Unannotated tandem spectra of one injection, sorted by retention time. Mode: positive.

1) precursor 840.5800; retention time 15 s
<mass_to_charge>55.0549 60.0816 67.0549 69.0706 81.0704 83.0861 86.0964 95.0861 97.1020 146.9818 184.0732 185.0786 201.0505 304.0538 513.2073 544.8138 584.7563 657.5338 823.5037</mass_to_charge>
<rel_int>20 24 29 24 28 42 397 30 25 431 999 40 21 27 22 24 22 30 25</rel_int>

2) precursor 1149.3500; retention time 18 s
<mass_to_charge>86.0964 125.0011 146.9817 184.0733 185.0792</mass_to_charge>
<rel_int>195 56 193 999 69</rel_int>

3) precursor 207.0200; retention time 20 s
<mass_to_charge>73.0649 101.0596 115.9640 116.9731 117.9594 133.9746 135.9700 156.9903 165.9909 167.9882 184.0014 185.9973</mass_to_charge>
<rel_int>53 29 999 46 204 390 85 72 77 22 149 33</rel_int>

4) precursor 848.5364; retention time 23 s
<mass_to_charge>86.0964 95.0862 125.0007 146.9818 184.0733 185.0782 575.5267 597.4924 780.5595</mass_to_charge>
<rel_int>249 29 59 373 999 22 21 23 34</rel_int>

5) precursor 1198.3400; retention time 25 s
<mass_to_charge>57.0706 67.0548 69.0704 71.0863 81.0704 86.0963 87.9984 93.0704 95.0862 104.1073 125.0009 146.9817 184.0733 275.1368 299.9384 342.3625 567.4075 953.6904</mass_to_charge>
<rel_int>27 35 37 26 50 559 26 33 44 25 51 999 970 33 26 31 30 32</rel_int>

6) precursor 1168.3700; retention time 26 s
<mass_to_charge>83.0861 86.0964 125.0012 146.9816 184.0732 185.0793</mass_to_charge>
<rel_int>21 237 49 219 999 53</rel_int>

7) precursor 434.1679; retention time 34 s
<mass_to_charge>163.0626 181.0707 237.0573 237.0789 238.0797 239.0797</mass_to_charge>
<rel_int>54 130 63 999 228 81</rel_int>

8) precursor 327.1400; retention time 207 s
<mass_to_charge>121.0633 137.0586 171.2178 197.0809 263.9047 264.9066 281.9194 286.9214 315.8389</mass_to_charge>
<rel_int>59 83 38 68 999 51 238 270 40</rel_int>

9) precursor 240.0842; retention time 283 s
<mass_to_charge>71.0863 81.0704 83.0864 86.0607 87.0440 89.0604 95.0863 105.0341 147.1176 158.0809 159.9700 172.0968 173.1021 176.9729 177.9584 180.0644 187.1491 194.9458 199.9999 217.9610 218.0092 240.0877</mass_to_charge>
<rel_int>40 50 37 49 604 34 46 42 29 236 44 999 57 36 59 33 29 41 41 32 40 136</rel_int>

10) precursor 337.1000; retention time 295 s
<mass_to_charge>57.9779 71.0861 92.0095 111.0811 136.1506 166.9962 315.8896 337.1033</mass_to_charge>
<rel_int>32 36 33 42 37 33 60 999</rel_int>

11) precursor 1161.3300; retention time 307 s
<mass_to_charge>57.0706 60.0815 67.0550 71.0737 81.0707 83.0862 86.0964 95.0854 104.1079 109.1023 125.0014 146.9817 184.0503 184.0733 185.0766 597.4824</mass_to_charge>
<rel_int>20 25 26 29 29 27 343 48 24 21 37 475 31 999 44 41</rel_int>

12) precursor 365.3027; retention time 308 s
<mass_to_charge>57.0703 60.0815 69.0706 71.0861 81.0700 82.0652 83.0863 85.1019 86.0964 95.0863 97.1019 124.9999 184.0507 184.0733 185.0770 236.2368 262.2521 263.2556 264.2679 265.2713</mass_to_charge>
<rel_int>48 28 25 28 29 45 25 26 153 22 20 82 34 999 45 119 150 36 258 52</rel_int>

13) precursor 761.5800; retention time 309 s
<mass_to_charge>60.0811 86.0963 124.9998 184.0732 185.0767 186.0776</mass_to_charge>
<rel_int>27 116 52 999 145 58</rel_int>

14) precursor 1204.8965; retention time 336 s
<mass_to_charge>83.0509 86.0972 90.0733 119.1123 146.9837 148.8135 180.1122 184.0733 185.0788 264.7033 355.8570 410.3133 680.7452</mass_to_charge>
<rel_int>42 256 39 45 197 44 39 999 57 44 51 45 55</rel_int>

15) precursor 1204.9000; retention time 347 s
<mass_to_charge>57.0259 86.0964 135.0409 146.9819 184.0734 209.0634 470.8426 693.3683 803.8104</mass_to_charge>
<rel_int>60 566 58 585 999 68 67 72 71</rel_int>

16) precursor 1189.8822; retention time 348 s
<mass_to_charge>86.0964 125.0011 146.9817 184.0733 185.0770</mass_to_charge>
<rel_int>232 40 293 999 76</rel_int>

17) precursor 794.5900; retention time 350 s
<mass_to_charge>60.0811 86.0964 124.9998 146.9817 184.0733 185.0769</mass_to_charge>
<rel_int>22 152 43 112 999 34</rel_int>

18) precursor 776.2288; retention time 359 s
<mass_to_charge>73.0475 86.0963 91.0572 125.0012 146.9819 167.0574 184.0732 185.0770 186.0807 223.0672 225.0452 285.0131 299.0613 300.0649 355.0686 356.0766 359.0298 371.1051</mass_to_charge>
<rel_int>37 126 159 52 75 56 999 136 48 51 32 59 113 20 107 46 65 43</rel_int>

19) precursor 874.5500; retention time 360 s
<mass_to_charge>57.0705 81.0704 86.0964 95.0860 97.1026 146.9817 184.0732 394.2515 439.8701 623.5088 624.5184 625.5250 789.3103 806.5845 808.6004 809.8665 870.0440</mass_to_charge>
<rel_int>28 32 578 48 23 999 919 30 27 44 32 56 34 41 33 32 31</rel_int>

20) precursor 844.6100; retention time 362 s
<mass_to_charge>60.0814 66.9501 67.0550 83.0864 86.0963 97.1010 146.9818 165.1512 184.0733 185.0785 220.9478 319.2634 327.9333 365.3700 536.3160</mass_to_charge>
<rel_int>22 28 24 28 253 29 342 22 999 41 29 28 26 30 28</rel_int>

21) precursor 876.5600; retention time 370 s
<mass_to_charge>57.0706 67.0548 81.0704 86.0964 87.1003 91.9288 95.0861 104.1083 125.0008 146.9817 184.0733 185.0793 410.9843 556.5056 625.5247 626.5294 749.5148 808.5908 809.5949</mass_to_charge>
<rel_int>23 32 28 377 30 23 39 20 32 791 999 34 22 23 72 42 33 80 36</rel_int>

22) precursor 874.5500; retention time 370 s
<mass_to_charge>57.0706 69.0703 71.0735 71.0862 81.0705 86.0964 93.0703 95.0861 125.0009 146.9817 184.0734 185.0788 623.5108 624.5079 625.5230 747.5001 749.5197 806.5818</mass_to_charge>
<rel_int>26 21 25 26 42 444 28 34 24 999 606 30 118 24 56 21 22 75</rel_int>

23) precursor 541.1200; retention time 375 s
<mass_to_charge>73.0470 91.0573 93.0542 149.0446 151.0440 167.0552 168.0582 169.0545 241.0923 283.0482 299.0603 300.0612 301.0580 302.0586 303.0560 304.0622 346.9805 347.9743 348.9718 419.0326 447.3478 541.1209</mass_to_charge>
<rel_int>57 168 53 55 36 171 83 172 52 39 98 125 419 251 255 46 40 32 49 46 31 999</rel_int>

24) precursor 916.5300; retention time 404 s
<mass_to_charge>57.0706 67.0551 69.0703 71.0863 81.0707 83.0863 85.1016 86.0964 109.1016 121.0803 143.8155 146.9816 184.0750 250.8396 250.8635 327.1107 447.3468 597.4950</mass_to_charge>
<rel_int>48 35 35 39 41 31 33 417 26 28 30 999 62 29 28 35 33 125</rel_int>

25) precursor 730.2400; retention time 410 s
<mass_to_charge>181.0709 184.0733 223.0633 237.0789 238.0795 239.0807 311.0970</mass_to_charge>
<rel_int>36 185 28 999 195 51 33</rel_int>

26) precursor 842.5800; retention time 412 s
<mass_to_charge>57.0706 60.9640 69.0706 71.0861 81.0704 86.0964 95.0864 97.1019 125.0012 146.9816 147.8092 184.0734 197.9848</mass_to_charge>
<rel_int>45 26 40 47 37 457 35 34 42 759 33 999 35</rel_int>

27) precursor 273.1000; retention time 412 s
<mass_to_charge>53.0124 111.1179 148.8080 185.9852 205.0090 219.0584</mass_to_charge>
<rel_int>680 822 821 940 820 999</rel_int>

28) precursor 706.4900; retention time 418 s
<mass_to_charge>57.0706 71.0859 73.0291 86.0972 87.0447 184.0731 185.0786 273.9034 334.6684 383.1426 397.3608 439.2039 440.2133 495.2663 496.2756 551.3385 607.3992 664.4662</mass_to_charge>
<rel_int>37 40 170 50 33 999 67 32 37 99 44 258 43 314 71 173 85 46</rel_int>

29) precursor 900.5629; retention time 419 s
<mass_to_charge>57.0704 67.0548 67.0794 69.0705 71.0397 71.0860 86.0964 95.0859 97.1017 109.8703 146.9817 155.0103 184.0759 584.9861 625.0740 775.7864</mass_to_charge>
<rel_int>42 49 33 46 45 37 518 47 40 48 999 47 281 44 50 53</rel_int>

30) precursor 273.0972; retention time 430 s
<mass_to_charge>64.8829 66.9359 87.0443 154.0445 273.0934</mass_to_charge>
<rel_int>17 13 23 16 999</rel_int>

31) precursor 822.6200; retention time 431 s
<mass_to_charge>86.0963 125.0012 146.9817 162.9576 184.0503 184.0732 185.0771</mass_to_charge>
<rel_int>229 40 188 26 28 999 59</rel_int>

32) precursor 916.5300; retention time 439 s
<mass_to_charge>57.0705 67.0548 71.0860 81.0704 83.0862 86.0963 91.9290 95.0861 137.1336 146.9817 184.0746 213.0046 245.7935 286.1620 315.2288 577.5312 597.4975 599.5091 691.3778 721.4899 782.5813 837.9566</mass_to_charge>
<rel_int>32 29 24 48 22 401 26 28 23 999 25 23 22 23 24 26 107 47 28 24 32 24</rel_int>

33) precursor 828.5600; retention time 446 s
<mass_to_charge>50.9329 67.0549 71.0736 81.0704 83.0860 86.0963 109.1025 146.9817 161.9487 184.0734 464.1718 647.5156</mass_to_charge>
<rel_int>21 26 29 31 28 570 35 999 26 716 32 36</rel_int>

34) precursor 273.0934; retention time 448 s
<mass_to_charge>82.0672 91.9236 155.1673 180.2014 273.0935</mass_to_charge>
<rel_int>20 31 21 23 999</rel_int>

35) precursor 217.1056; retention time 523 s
<mass_to_charge>128.9508 146.9632 172.9537 176.9355 176.9743 177.9698 193.9472 194.9436 194.9855 195.9433 200.1282 212.9572 217.1049</mass_to_charge>
<rel_int>59 32 63 62 128 40 94 999 45 106 235 68 215</rel_int>

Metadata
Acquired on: Q Exactive
Preparation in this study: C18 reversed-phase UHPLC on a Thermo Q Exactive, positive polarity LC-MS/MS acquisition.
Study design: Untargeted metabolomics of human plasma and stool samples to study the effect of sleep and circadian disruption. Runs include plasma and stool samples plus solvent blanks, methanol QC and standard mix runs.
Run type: pooled QC
Method: C18 RP-UHPLC, positive mode, Q Exactive
Dataset: ONR HumanStudy
Tags: Sleep
